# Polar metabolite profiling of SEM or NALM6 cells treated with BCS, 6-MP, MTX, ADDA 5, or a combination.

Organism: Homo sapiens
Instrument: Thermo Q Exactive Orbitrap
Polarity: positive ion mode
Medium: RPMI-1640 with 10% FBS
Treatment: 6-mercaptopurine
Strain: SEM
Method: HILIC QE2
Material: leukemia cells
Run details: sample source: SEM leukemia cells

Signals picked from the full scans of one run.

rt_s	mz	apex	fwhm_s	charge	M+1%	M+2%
502	266.087	8.3e5	10	-	-	-
502	214.032	8.1e5	7	-	-	-
502	415.080	8.0e5	9	-	-	-
502	262.092	7.9e5	9	-	-	-
502	230.113	7.7e5	18	-	-	-
502	164.055	7.7e5	9	-	-	-
502	321.092	7.6e5	9	-	-	-
502	269.099	7.5e5	9	-	-	-
502	315.081	7.3e5	9	-	-	-
502	463.118	6.9e5	7	-	-	-
502	304.113	6.8e5	9	-	-	-
502	258.109	6.7e5	7	-	-	-
502	286.103	6.7e5	9	-	-	-
502	333.092	6.5e5	13	-	-	-
502	381.053	6.5e5	7	-	-	-
502	213.098	6.4e5	9	-	-	-
502	174.076	6.2e5	16	-	-	-
502	239.066	6.2e5	9	-	-	-
502	430.108	6.2e5	9	-	-	-
502	147.029	6.1e5	9	-	-	-
502	258.061	5.9e5	9	-	-	-
502	228.196	5.9e5	9	-	-	-
502	666.131	5.7e5	7	-	-	-
502	241.082	5.7e5	9	-	-	-
502	292.102	5.6e5	9	-	-	-
502	296.097	5.3e5	9	-	-	-
502	273.071	5.3e5	9	-	-	-
502	213.087	5.3e5	18	-	-	-
502	433.090	5.2e5	10	1	39	-
502	332.061	5.0e5	7	-	-	-
502	137.071	5.0e5	9	-	-	-
502	171.040	4.9e5	10	-	-	-
502	128.034	4.9e5	7	-	-	-
502	285.071	4.8e5	9	-	-	-
502	272.087	4.7e5	18	-	-	-
502	184.074	4.5e5	10	-	-	-
502	214.091	4.4e5	10	-	-	-
502	252.107	4.3e5	7	-	-	-
502	223.092	4.3e5	25	-	-	-
502	154.050	4.2e5	18	-	-	-
502	112.039	4.1e5	9	-	-	-
502	373.124	4.1e5	9	-	-	-
502	387.103	4.1e5	9	-	-	-
502	153.066	4.0e5	9	-	-	-
502	196.060	4.0e5	9	-	-	-
502	149.071	4.0e5	16	-	-	-
502	433.108	3.9e5	16	-	-	-
502	408.113	3.9e5	16	-	-	-
502	348.092	3.8e5	7	-	-	-
502	292.066	3.8e5	12	-	-	-
502	405.113	3.8e5	16	-	-	-
502	301.102	3.7e5	9	-	-	-
502	114.091	3.7e5	19	-	-	-
502	280.102	3.7e5	9	-	-	-
502	244.081	3.6e5	15	-	-	-
502	195.077	3.5e5	7	-	-	-
502	317.097	3.5e5	16	-	-	-
502	197.056	3.5e5	15	-	-	-
502	335.107	3.5e5	12	-	-	-
502	420.331	3.5e5	9	-	-	-
502	332.097	3.5e5	10	-	-	-
502	177.051	3.4e5	6	-	-	-
502	227.102	3.4e5	16	-	-	-
502	262.103	3.4e5	16	-	-	-
502	316.064	3.4e5	9	-	-	-
502	303.049	3.3e5	6	-	-	-
502	272.076	3.2e5	15	-	-	-
502	290.086	3.1e5	15	-	-	-
502	290.098	3.1e5	7	-	-	-
502	408.133	3.1e5	13	-	-	-
502	380.118	3.0e5	9	-	-	-
502	244.190	3.0e5	56	-	-	-
502	332.108	3.0e5	7	-	-	-
502	404.129	3.0e5	10	-	-	-
502	172.153	3.0e5	7	-	-	-
502	193.048	3.0e5	9	-	-	-
502	320.097	3.0e5	16	-	-	-
502	242.066	2.9e5	9	-	-	-
502	392.118	2.9e5	10	-	-	-
502	218.066	2.8e5	18	-	-	-
502	307.113	2.8e5	12	-	-	-
502	572.118	2.7e5	15	-	-	-
502	313.103	2.6e5	40	-	-	-
502	286.055	2.6e5	12	-	-	-
502	513.146	2.6e5	10	-	-	-
502	399.103	2.5e5	15	-	-	-
502	156.065	2.5e5	18	-	-	-
502	361.087	2.4e5	12	-	-	-
502	374.118	2.4e5	21	-	-	-
502	125.035	2.4e5	7	-	-	-
502	349.123	2.4e5	16	-	-	-
502	185.045	2.3e5	16	-	-	-
502	381.038	2.3e5	7	-	-	-
502	291.118	2.3e5	19	-	-	-
502	302.087	2.3e5	13	-	-	-
502	378.102	2.2e5	15	-	-	-
502	550.115	2.2e5	7	-	-	-
502	416.129	2.2e5	35	-	-	-
502	182.045	2.2e5	9	-	-	-
502	386.118	2.2e5	15	-	-	-
502	260.113	2.1e5	9	-	-	-
502	124.039	2.1e5	16	-	-	-
502	375.103	2.1e5	19	-	-	-
502	341.097	2.1e5	13	-	-	-
502	248.124	1.9e5	31	-	-	-
502	788.614	1.9e5	15	-	-	-
502	346.087	1.9e5	6	-	-	-
502	368.108	1.9e5	31	-	-	-
502	308.097	1.8e5	16	-	-	-
502	197.092	1.7e5	18	-	-	-
502	312.082	1.7e5	7	-	-	-
502	163.050	1.7e5	15	-	-	-
502	234.061	1.7e5	10	-	-	-
502	303.118	1.6e5	18	-	-	-
502	190.050	1.6e5	63	-	-	-
502	418.145	1.5e5	15	-	-	-
502	300.070	1.5e5	13	-	-	-
502	152.034	1.5e5	68	-	-	-
502	330.081	1.5e5	16	-	-	-
502	316.102	1.5e5	16	-	-	-
502	350.107	1.4e5	13	-	-	-
502	371.108	1.3e5	16	-	-	-
502	399.087	1.3e5	9	-	-	-
503	268.102	6.6e5	9	-	-	-
503	140.034	5.5e5	7	-	-	-
503	135.102	5.4e5	19	-	-	-
503	221.113	4.0e5	9	-	-	-
503	349.087	3.0e5	15	-	-	-
503	357.081	2.2e5	7	-	-	-
503	282.118	1.8e5	10	-	-	-
503	163.133	1.5e5	10	-	-	-
505	208.045	1.6e6	9	-	-	-
505	104.071	1.4e6	26	-	-	-
505	74.096	1.1e6	9	-	-	-
505	88.076	8.3e5	16	-	-	-
505	100.112	5.7e5	19	-	-	-
505	79.021	4.3e5	40	-	-	-
505	133.079	1.7e5	13	-	-	-
509	140.082	7.1e5	6	-	-	-
509	125.084	7.1e5	6	-	-	-
509	179.093	7.1e5	4	-	-	-
509	163.098	5.6e5	4	-	-	-
511	87.092	3.4e5	13	-	-	-
511	214.082	1.8e5	31	-	-	-
512	185.092	1.6e6	15	-	-	-
512	156.029	1.6e6	10	-	-	-
512	171.113	1.5e6	10	-	-	-
512	166.071	1.5e6	9	-	-	-
512	214.032	1.4e6	7	-	-	-
512	178.071	1.3e6	9	-	-	-
512	142.050	1.3e6	9	-	-	-
512	202.071	1.2e6	7	-	-	-
512	130.050	1.2e6	9	-	-	-
512	256.093	1.2e6	10	-	-	-
512	236.076	1.2e6	10	-	-	-
512	305.097	1.1e6	10	-	-	-
512	84.044	1.1e6	13	-	-	-
512	265.103	1.1e6	9	-	-	-
512	260.076	1.0e6	13	-	-	-
512	192.087	1.0e6	10	-	-	-
512	164.055	1.0e6	9	-	-	-
512	286.103	9.9e5	9	-	-	-
512	415.080	9.8e5	7	1	21	-
512	234.097	9.5e5	15	-	-	-
512	204.087	9.5e5	9	-	-	-
512	239.066	9.4e5	10	-	-	-
512	190.071	9.3e5	9	-	-	-
512	430.091	9.1e5	12	1	39	-
512	262.092	9.1e5	10	-	-	-
512	216.087	9.0e5	15	-	-	-
512	258.061	8.9e5	10	-	-	-
512	147.076	8.6e5	12	-	-	-
512	255.061	8.4e5	7	-	-	-
512	183.077	8.4e5	9	-	-	-
512	302.098	8.3e5	9	-	-	-
512	246.061	8.3e5	9	-	-	-
512	306.081	8.3e5	9	-	-	-
512	333.093	8.2e5	7	-	-	-
512	304.113	8.2e5	9	-	-	-
512	226.180	8.1e5	41	-	-	-
512	214.071	8.1e5	10	-	-	-
512	358.124	8.1e5	15	-	-	-
512	410.082	7.8e5	6	-	-	-
512	316.064	7.7e5	9	-	-	-
512	222.097	7.6e5	12	-	-	-
512	194.055	7.6e5	7	-	-	-
512	172.060	7.6e5	10	-	-	-
512	273.071	7.4e5	15	-	-	-
512	213.087	7.1e5	10	-	-	-
512	261.071	7.0e5	15	-	-	-
512	116.071	7.0e5	15	-	-	-
512	229.082	6.9e5	10	-	-	-
512	292.102	6.9e5	15	-	-	-
512	288.071	6.9e5	9	-	-	-
512	337.031	6.6e5	7	-	-	-
512	153.066	6.6e5	10	-	-	-
512	203.102	6.5e5	12	-	-	-
512	171.077	6.4e5	10	-	-	-
512	158.154	6.3e5	10	-	-	-
512	287.087	6.2e5	7	-	-	-
512	433.091	6.1e5	9	1	30	-
512	377.118	6.1e5	12	-	-	-
512	140.034	5.9e5	10	-	-	-
512	143.056	5.9e5	6	-	-	-
512	230.113	5.6e5	9	-	-	-
512	417.113	5.6e5	10	-	-	-
512	285.071	5.6e5	7	-	-	-
512	228.062	5.5e5	7	-	-	-
512	218.066	5.4e5	13	-	-	-
512	141.066	5.4e5	16	-	-	-
512	187.072	5.3e5	9	-	-	-
512	296.131	5.3e5	16	-	-	-
512	204.050	5.2e5	15	-	-	-
512	387.103	5.0e5	10	-	-	-
512	171.040	5.0e5	10	-	-	-
512	196.061	4.9e5	7	-	-	-
512	272.087	4.8e5	10	-	-	-
512	307.113	4.7e5	15	-	-	-
512	433.108	4.6e5	9	-	-	-
512	125.071	4.6e5	43	-	-	-
512	335.108	4.6e5	15	-	-	-
512	488.151	4.5e5	10	-	-	-
512	337.087	4.5e5	10	-	-	-
512	158.045	4.5e5	15	-	-	-
512	211.071	4.4e5	7	-	-	-
512	286.055	4.4e5	10	-	-	-
512	319.113	4.4e5	7	-	-	-
512	317.097	4.4e5	10	-	-	-
512	291.068	4.2e5	9	-	-	-
512	404.129	4.2e5	10	-	-	-
512	261.108	4.2e5	12	-	-	-
512	243.061	4.2e5	7	-	-	-
512	291.082	4.1e5	9	-	-	-
512	195.077	4.1e5	7	-	-	-
512	378.102	4.1e5	15	-	-	-
512	184.061	4.1e5	15	-	-	-
512	308.097	4.0e5	9	-	-	-
512	242.066	3.8e5	10	-	-	-
512	176.056	3.7e5	9	-	-	-
512	331.113	3.7e5	7	-	-	-
512	191.103	3.7e5	12	-	-	-
512	345.103	3.6e5	6	-	-	-
512	205.082	3.6e5	13	-	-	-
512	247.058	3.6e5	6	-	-	-
512	346.124	3.5e5	9	-	-	-
512	401.214	3.5e5	6	-	-	-
512	397.073	3.5e5	9	-	-	-
512	144.982	3.5e5	7	-	-	-
512	169.061	3.5e5	15	-	-	-
512	364.098	3.4e5	16	-	-	-
512	111.055	3.4e5	33	-	-	-
512	272.040	3.4e5	6	-	-	-
512	182.045	3.4e5	15	-	-	-
512	196.073	3.4e5	6	-	-	-
512	343.113	3.3e5	12	-	-	-
512	314.097	3.3e5	9	-	-	-
512	180.113	3.3e5	44	-	-	-
512	244.081	3.3e5	10	-	-	-
512	262.103	3.2e5	10	-	-	-
512	243.097	3.2e5	15	-	-	-
512	272.076	3.1e5	9	-	-	-
512	329.097	3.1e5	12	-	-	-
512	168.066	3.1e5	12	-	-	-
512	332.061	3.0e5	12	-	-	-
512	324.092	3.0e5	12	-	-	-
512	227.102	2.9e5	12	-	-	-
512	418.145	2.9e5	9	-	-	-
512	155.081	2.9e5	46	-	-	-
512	252.108	2.9e5	15	-	-	-
512	151.087	2.9e5	18	-	-	-
512	136.061	2.8e5	7	-	-	-
512	334.076	2.8e5	10	-	-	-
512	340.113	2.8e5	13	-	-	-
512	329.061	2.8e5	10	-	-	-
512	124.039	2.7e5	12	-	-	-
512	168.077	2.7e5	4	-	-	-
512	240.050	2.7e5	12	-	-	-
512	362.108	2.7e5	15	-	-	-
512	199.071	2.7e5	12	-	-	-
512	270.060	2.7e5	6	-	-	-
512	156.066	2.6e5	9	-	-	-
512	373.123	2.6e5	18	-	-	-
512	374.119	2.6e5	10	-	-	-
512	138.019	2.6e5	12	-	-	-
512	200.056	2.5e5	13	-	-	-
512	357.081	2.5e5	10	-	-	-
512	321.129	2.5e5	28	-	-	-
512	110.024	2.5e5	12	-	-	-
512	313.103	2.5e5	10	-	-	-
512	302.087	2.4e5	9	-	-	-
512	760.583	2.4e5	24	-	-	-
512	407.021	2.4e5	4	-	-	-
512	290.098	2.3e5	18	-	-	-
512	316.113	2.3e5	16	-	-	-
512	379.134	2.3e5	16	-	-	-
512	357.140	2.3e5	18	-	-	-
512	242.113	2.3e5	6	-	-	-
512	406.097	2.3e5	4	-	-	-
512	291.118	2.3e5	15	-	-	-
512	424.108	2.2e5	6	-	-	-
512	135.055	2.2e5	34	-	-	-
512	303.118	2.2e5	15	-	-	-
512	299.087	2.2e5	34	-	-	-
512	246.108	2.2e5	26	-	-	-
512	349.076	2.1e5	6	-	-	-
512	372.139	2.1e5	7	-	-	-
512	244.093	2.1e5	33	-	-	-
512	291.051	2.0e5	7	-	-	-
512	285.094	2.0e5	15	-	-	-
512	445.108	1.9e5	15	-	-	-
512	402.113	1.9e5	16	-	-	-
512	413.065	1.9e5	9	-	-	-
512	209.055	1.7e5	4	-	-	-
512	338.108	1.6e5	7	-	-	-
513	268.102	1.5e6	15	-	-	-
513	266.087	1.4e6	12	-	-	-
513	256.045	1.2e6	15	-	-	-
513	206.066	1.1e6	9	-	-	-
513	206.102	1.1e6	15	-	-	-
513	263.076	1.1e6	15	-	-	-
513	245.076	1.1e6	13	-	-	-
513	349.123	1.0e6	13	-	-	-
513	150.076	9.7e5	13	-	-	-
513	276.195	9.4e5	40	1	20	-
513	318.081	9.1e5	9	-	-	-
513	338.098	9.0e5	15	1	35	-
513	340.077	8.9e5	10	-	-	-
513	146.045	8.9e5	24	-	-	-
513	175.071	8.0e5	13	-	-	-
513	227.066	7.8e5	15	-	-	-
513	137.071	7.6e5	16	-	-	-
513	245.065	7.6e5	15	-	-	-
513	230.066	7.0e5	15	-	-	-
513	128.034	7.0e5	15	-	-	-
513	274.092	6.9e5	15	-	-	-
513	221.113	6.5e5	15	-	-	-
513	292.113	6.2e5	13	-	-	-
513	405.113	5.9e5	15	-	-	-
513	456.070	5.9e5	12	-	-	-
513	307.065	5.4e5	10	-	-	-
513	315.081	5.3e5	31	-	-	-
513	292.066	5.2e5	13	-	-	-
513	392.118	4.8e5	15	-	-	-
513	239.139	4.7e5	15	-	-	-
513	344.058	4.5e5	13	-	-	-
513	144.066	4.4e5	10	-	-	-
513	403.098	4.4e5	9	-	-	-
513	160.061	4.3e5	10	-	-	-
513	280.102	4.2e5	16	-	-	-
513	289.054	4.0e5	10	-	-	-
513	144.029	4.0e5	13	-	-	-
513	149.071	3.9e5	15	-	-	-
513	154.050	3.9e5	15	-	-	-
513	297.069	3.8e5	9	-	-	-
513	118.050	3.7e5	16	-	-	-
513	126.055	3.6e5	9	-	-	-
513	361.123	3.6e5	15	-	-	-
513	401.068	3.5e5	9	-	-	-
513	234.061	3.5e5	10	-	-	-
513	228.050	3.4e5	16	-	-	-
513	260.087	3.4e5	10	-	-	-
513	138.055	3.2e5	15	-	-	-
513	332.108	3.2e5	13	-	-	-
513	186.040	3.1e5	13	-	-	-
513	216.050	3.1e5	13	-	-	-
513	347.108	3.0e5	12	-	-	-
513	237.108	3.0e5	13	-	-	-
513	384.103	2.9e5	15	-	-	-
513	320.097	2.9e5	10	-	-	-
513	338.341	2.9e5	12	-	-	-
513	314.084	2.8e5	9	-	-	-
513	375.091	2.7e5	15	-	-	-
513	389.119	2.7e5	12	-	-	-
513	72.044	2.6e5	34	-	-	-
513	155.034	2.6e5	16	-	-	-
513	354.102	2.6e5	10	-	-	-
513	352.123	2.4e5	28	-	-	-
513	336.139	2.4e5	10	-	-	-
513	375.102	2.2e5	12	-	-	-
513	328.113	2.1e5	32	-	-	-
513	351.102	2.1e5	15	-	-	-
513	256.263	2.1e5	7	-	-	-
513	167.034	2.1e5	10	-	-	-
513	301.066	2.1e5	6	-	-	-
513	168.012	2.0e5	6	-	-	-
513	124.063	1.9e5	6	-	-	-
513	172.024	1.8e5	16	-	-	-
513	312.092	1.6e5	13	-	-	-
513	346.087	1.6e5	9	-	-	-
513	186.087	1.4e5	10	-	-	-
515	336.053	1.1e6	10	-	-	-
515	209.077	9.0e5	21	-	-	-
515	210.061	8.0e5	13	-	-	-
515	342.043	7.2e5	10	-	-	-
515	129.018	6.1e5	10	-	-	-
515	347.058	5.6e5	9	-	-	-
515	203.056	4.8e5	12	-	-	-
515	162.040	4.7e5	13	-	-	-
515	184.024	4.5e5	9	-	-	-
515	283.049	3.3e5	7	-	-	-
